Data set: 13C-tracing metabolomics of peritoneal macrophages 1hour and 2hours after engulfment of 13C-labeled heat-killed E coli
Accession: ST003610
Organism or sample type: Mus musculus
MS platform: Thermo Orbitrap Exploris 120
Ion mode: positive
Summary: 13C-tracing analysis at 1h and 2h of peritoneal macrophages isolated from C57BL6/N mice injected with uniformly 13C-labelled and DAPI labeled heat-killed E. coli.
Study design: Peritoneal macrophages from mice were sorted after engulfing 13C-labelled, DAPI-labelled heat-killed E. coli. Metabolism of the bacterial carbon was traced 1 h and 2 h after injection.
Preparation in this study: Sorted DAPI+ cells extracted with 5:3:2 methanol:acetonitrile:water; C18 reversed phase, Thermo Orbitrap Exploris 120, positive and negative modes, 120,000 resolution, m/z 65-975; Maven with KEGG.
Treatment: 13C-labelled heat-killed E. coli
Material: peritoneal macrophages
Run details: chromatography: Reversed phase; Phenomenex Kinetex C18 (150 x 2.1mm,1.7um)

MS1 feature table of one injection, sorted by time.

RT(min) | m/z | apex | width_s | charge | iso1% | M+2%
4.77 | 91.505 | 1.6e5 | 4 | - | - | -
4.77 | 156.991 | 1.1e5 | 6 | - | - | -
4.77 | 112.520 | 5.8e4 | 1 | - | - | -
4.78 | 115.964 | 2.0e5 | 2 | - | - | -
4.78 | 101.012 | 7.3e4 | 7 | - | - | -
4.79 | 115.964 | 1.7e5 | 5 | - | - | -
4.79 | 161.970 | 9.8e4 | 8 | - | - | -
4.80 | 172.956 | 4.0e5 | 5 | - | - | -
4.81 | 82.537 | 5.5e5 | 10 | - | - | -
4.81 | 112.520 | 6.8e4 | 2 | - | - | -
4.82 | 202.078 | 9.0e5 | 6 | - | - | -
4.82 | 184.986 | 4.9e5 | 3 | - | - | -
4.83 | 176.972 | 5.1e5 | 2 | 1 | 4 | -
4.83 | 119.029 | 6.5e4 | 6 | - | - | -
4.83 | 182.988 | 5.6e4 | 1 | - | - | -
4.84 | 90.507 | 5.1e5 | 8 | - | - | -
4.84 | 101.012 | 5.3e4 | 3 | - | - | -
4.84 | 184.985 | 4.6e5 | 1 | - | - | -
4.86 | 161.970 | 9.9e4 | 2 | - | - | -
4.86 | 184.986 | 4.8e5 | 2 | - | - | -
4.87 | 115.964 | 1.8e5 | 1 | - | - | -
4.87 | 70.013 | 3.4e5 | 9 | - | - | -
4.87 | 143.959 | 9.1e4 | 4 | - | - | -
4.88 | 90.507 | 5.0e5 | 3 | - | - | -
4.90 | 181.996 | 1.0e5 | 8 | - | - | -
4.90 | 83.536 | 5.2e4 | 2 | - | - | -
4.91 | 202.078 | 8.8e5 | 3 | - | - | -
4.91 | 115.964 | 1.6e5 | 4 | - | - | -
4.91 | 156.991 | 1.1e5 | 5 | - | - | -
4.92 | 91.028 | 9.7e4 | 4 | - | - | -
4.92 | 90.507 | 5.0e5 | 5 | - | - | -
4.92 | 112.519 | 4.7e4 | 4 | - | - | -
4.93 | 81.521 | 7.7e5 | 6 | - | - | -
4.93 | 101.012 | 6.2e4 | 2 | - | - | -
4.94 | 176.972 | 5.0e5 | 3 | - | - | -
4.94 | 143.959 | 8.3e4 | 1 | - | - | -
4.95 | 100.014 | 1.7e5 | 13 | - | - | -
4.96 | 115.964 | 1.8e5 | 2 | - | - | -
4.96 | 143.959 | 8.9e4 | 2 | - | - | -
4.96 | 186.956 | 7.3e5 | 3 | - | - | -
4.97 | 176.972 | 5.0e5 | 4 | - | - | -
4.98 | 118.528 | 5.1e5 | 2 | - | - | -
4.99 | 90.507 | 4.6e5 | 1 | - | - | -
